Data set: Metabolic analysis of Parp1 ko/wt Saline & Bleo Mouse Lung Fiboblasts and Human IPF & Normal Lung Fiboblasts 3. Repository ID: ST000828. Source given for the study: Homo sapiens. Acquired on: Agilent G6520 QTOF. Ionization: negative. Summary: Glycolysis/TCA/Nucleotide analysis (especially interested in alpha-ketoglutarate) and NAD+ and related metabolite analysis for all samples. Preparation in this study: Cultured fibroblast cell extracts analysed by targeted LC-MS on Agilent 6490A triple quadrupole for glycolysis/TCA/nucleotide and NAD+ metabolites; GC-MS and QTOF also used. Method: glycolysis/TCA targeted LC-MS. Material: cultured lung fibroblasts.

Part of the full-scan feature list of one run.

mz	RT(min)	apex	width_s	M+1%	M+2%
266.090	3.83	7.3e2	20	-	-
359.142	3.83	5.6e2	13	-	-
387.324	3.85	6.4e2	22	-	-
1034.991	3.86	7.4e2	41	-	-
260.100	3.86	6.6e2	5	-	-
569.252	3.86	6.4e2	15	-	-
727.537	3.86	5.9e2	16	-	-
174.991	3.88	8.4e2	28	-	-
469.950	3.88	5.7e2	9	-	-
269.246	3.90	8.0e2	81	-	-
377.081	3.90	7.7e2	20	-	-
768.545	3.90	7.7e2	7	-	-
150.933	3.91	9.2e2	34	-	-
843.513	3.91	8.3e2	15	-	-
792.551	3.91	7.2e2	22	-	-
363.323	3.91	6.8e2	14	-	-
335.133	3.91	6.4e2	9	-	-
267.230	3.91	6.3e2	12	-	-
555.238	3.91	6.0e2	27	-	-
466.296	3.93	9.3e2	16	-	-
866.514	3.93	6.6e2	8	-	-
716.518	3.93	6.5e2	23	-	-
869.538	3.93	6.1e2	14	-	-
385.309	3.93	5.8e2	18	-	-
239.075	3.95	1.6e3	32	-	-
219.042	3.95	1.2e3	32	-	-
353.195	3.95	8.7e2	5	-	-
363.328	3.95	6.5e2	21	-	-
796.541	3.95	5.9e2	20	-	-
223.022	3.96	7.1e2	12	-	-
821.534	3.98	7.0e2	17	-	-
340.328	3.98	6.7e2	30	-	-
337.210	3.98	5.8e2	7	-	-
794.546	4.00	8.8e2	19	-	-
356.174	4.00	6.6e2	23	-	-
136.890	4.00	5.7e2	23	-	-
325.306	4.01	1.5e3	22	-	-
309.160	4.01	9.2e2	10	-	-
368.362	4.01	8.6e2	24	-	-
353.338	4.01	8.3e2	31	-	-
380.993	4.01	5.8e2	20	-	-
467.304	4.03	1.2e3	26	-	-
383.314	4.03	8.1e2	5	-	-
768.535	4.03	7.3e2	16	-	-
464.315	4.03	5.9e2	12	-	-
143.106	4.05	1.5e3	282	-	-
369.121	4.05	1.3e3	24	-	-
219.039	4.05	1.2e3	19	-	-
969.005	4.05	7.6e2	26	-	-
984.994	4.05	7.3e2	12	-	-
228.066	4.05	7.0e2	15	-	-
237.118	4.06	1.2e3	20	-	-
326.112	4.06	8.7e2	6	-	-
768.545	4.06	6.6e2	15	-	-
337.310	4.08	1.2e3	16	-	-
742.533	4.08	8.7e2	17	60	-
176.990	4.08	7.3e2	6	-	-
226.075	4.08	6.1e2	35	-	-
342.158	4.10	8.7e2	22	-	-
283.160	4.10	8.5e2	11	-	-
321.213	4.10	6.5e2	5	-	-
177.040	4.10	6.4e2	30	-	-
125.023	4.10	6.4e2	19	-	-
87.008	4.10	5.6e2	34	-	-
251.131	4.11	8.2e2	18	-	-
217.161	4.11	6.6e2	14	-	-
356.262	4.13	9.6e2	29	-	-
114.027	4.13	7.0e2	31	-	-
333.277	4.15	1.6e3	27	-	-
366.113	4.15	8.0e2	10	-	-
792.551	4.15	5.6e2	11	-	-
761.539	4.16	1.3e3	18	-	-
377.085	4.16	1.1e3	47	-	-
361.305	4.18	6.3e2	10	-	-
115.038	4.18	6.0e2	7	-	-
383.311	4.18	5.8e2	15	-	-
1008.001	4.20	9.9e2	120	-	-
1036.072	4.20	7.0e2	12	-	-
511.325	4.20	6.7e2	10	-	-
709.937	4.20	6.3e2	15	-	-
365.218	4.21	1.5e3	13	-	-
131.033	4.21	1.5e3	36	-	-
508.296	4.21	9.4e2	7	-	-
358.276	4.21	8.3e2	9	-	-
778.569	4.21	7.1e2	10	-	-
1006.983	4.21	5.7e2	32	-	-
347.009	4.23	1.1e3	16	-	-
176.987	4.23	9.4e2	29	-	-
242.176	4.23	8.9e2	10	-	-
465.313	4.25	8.6e2	6	-	-
308.267	4.25	7.1e2	22	-	-
795.534	4.25	6.2e2	9	-	-
390.822	4.25	5.9e2	32	-	-
95.013	4.26	1.0e3	36	-	-
289.109	4.26	1.0e3	4	-	-
380.253	4.26	5.8e2	26	-	-
509.313	4.28	1.4e3	22	-	-
187.097	4.28	9.7e2	48	-	-
228.064	4.28	7.1e2	55	-	-
131.035	4.30	1.6e3	16	-	-
321.226	4.30	1.2e3	9	-	-
223.020	4.30	9.5e2	25	-	-
757.977	4.30	7.6e2	88	-	-
1010.017	4.30	7.0e2	32	-	-
1177.232	4.30	6.2e2	16	-	-
840.005	4.30	6.0e2	39	-	-
984.996	4.30	5.8e2	12	-	-
217.162	4.30	5.7e2	34	-	-
233.154	4.30	5.6e2	15	-	-
298.151	4.31	1.1e3	6	-	-
235.179	4.31	9.3e2	25	-	-
511.331	4.31	6.5e2	12	-	-
279.155	4.31	6.5e2	8	-	-
295.262	4.33	1.5e3	30	-	-
367.230	4.33	1.1e3	19	-	-
508.302	4.33	9.3e2	22	-	-
356.178	4.33	7.3e2	14	-	-
1046.006	4.35	1.1e3	68	-	-
484.295	4.35	1.0e3	13	-	-
746.508	4.35	7.0e2	14	-	-
201.038	4.35	6.1e2	12	-	-
305.020	4.36	1.2e3	37	-	-
465.307	4.36	9.1e2	17	-	-
289.107	4.36	8.2e2	15	-	-
485.311	4.36	7.8e2	23	-	-
313.173	4.36	7.7e2	9	-	-
969.002	4.36	7.6e2	13	-	-
171.101	4.38	1.2e3	40	-	-
153.039	4.38	7.4e2	10	-	-
107.035	4.38	6.9e2	42	-	-
1080.011	4.38	5.8e2	46	-	-
1008.008	4.40	9.1e2	7	-	-
959.474	4.40	8.7e2	48	44	-
377.236	4.40	8.4e2	23	-	-
907.532	4.40	7.9e2	29	61	-
982.307	4.40	5.9e2	11	-	-
299.257	4.41	9.5e2	13	-	-
327.396	4.41	7.5e2	11	-	-
345.239	4.41	5.6e2	10	-	-
321.218	4.43	1.5e3	10	-	-
462.311	4.43	8.3e2	23	-	-
709.944	4.43	5.9e2	14	-	-
367.227	4.45	7.4e2	14	-	-
201.034	4.45	6.5e2	8	-	-
342.162	4.46	1.2e3	42	-	-
459.295	4.46	9.3e2	12	-	-
208.069	4.46	8.0e2	8	-	-
242.175	4.46	6.2e2	11	-	-
365.222	4.48	1.4e3	12	-	-
431.313	4.48	7.9e2	27	-	-
166.049	4.48	6.6e2	52	-	-
1005.009	4.48	5.6e2	63	-	-
913.577	4.50	1.4e3	45	57	-
340.209	4.50	1.2e3	21	-	-
481.284	4.50	1.1e3	18	40	-
317.228	4.50	8.8e2	11	-	-
897.549	4.50	6.5e2	43	65	-
343.162	4.50	6.1e2	7	-	-
345.012	4.50	5.9e2	16	-	-
301.369	4.50	5.8e2	12	-	-
192.957	4.50	5.6e2	14	-	-
149.044	4.51	9.1e2	75	-	-
603.958	4.51	7.9e2	60	-	-
899.568	4.51	7.2e2	22	-	-
153.029	4.53	1.0e3	7	-	-
352.227	4.53	7.1e2	7	-	-
153.053	4.53	7.0e2	7	-	-
226.073	4.53	6.2e2	32	-	-
171.104	4.55	1.3e3	7	-	-
177.040	4.55	6.4e2	18	-	-
340.986	4.55	5.9e2	10	-	-
242.077	4.55	5.7e2	22	-	-
283.160	4.56	1.4e3	25	-	-
241.072	4.56	9.3e2	17	-	-
365.137	4.56	7.8e2	14	-	-
293.241	4.56	7.0e2	21	-	-
869.525	4.56	6.7e2	34	-	-
436.305	4.56	5.9e2	13	-	-
268.235	4.58	1.4e3	28	-	-
882.018	4.58	5.8e2	50	-	-
982.420	4.58	5.6e2	9	-	-
201.032	4.60	5.8e2	31	-	-
860.534	4.61	1.1e3	47	-	-
481.292	4.61	1.0e3	23	-	-
357.278	4.61	6.1e2	9	-	-
271.083	4.61	6.0e2	8	-	-
188.044	4.63	1.1e3	55	-	-
176.988	4.63	9.6e2	47	-	-
135.046	4.63	6.4e2	17	-	-
436.298	4.63	6.3e2	13	-	-
239.073	4.65	1.4e3	13	-	-
881.517	4.65	1.3e3	35	60	-
377.237	4.65	7.2e2	9	-	-
984.991	4.65	6.0e2	14	-	-
886.919	4.65	6.0e2	6	-	-
352.220	4.65	5.5e2	8	-	-
293.185	4.68	1.4e3	17	-	-
994.027	4.68	8.5e2	54	-	-
315.214	4.68	6.6e2	11	-	-
169.069	4.70	1.0e3	39	-	-
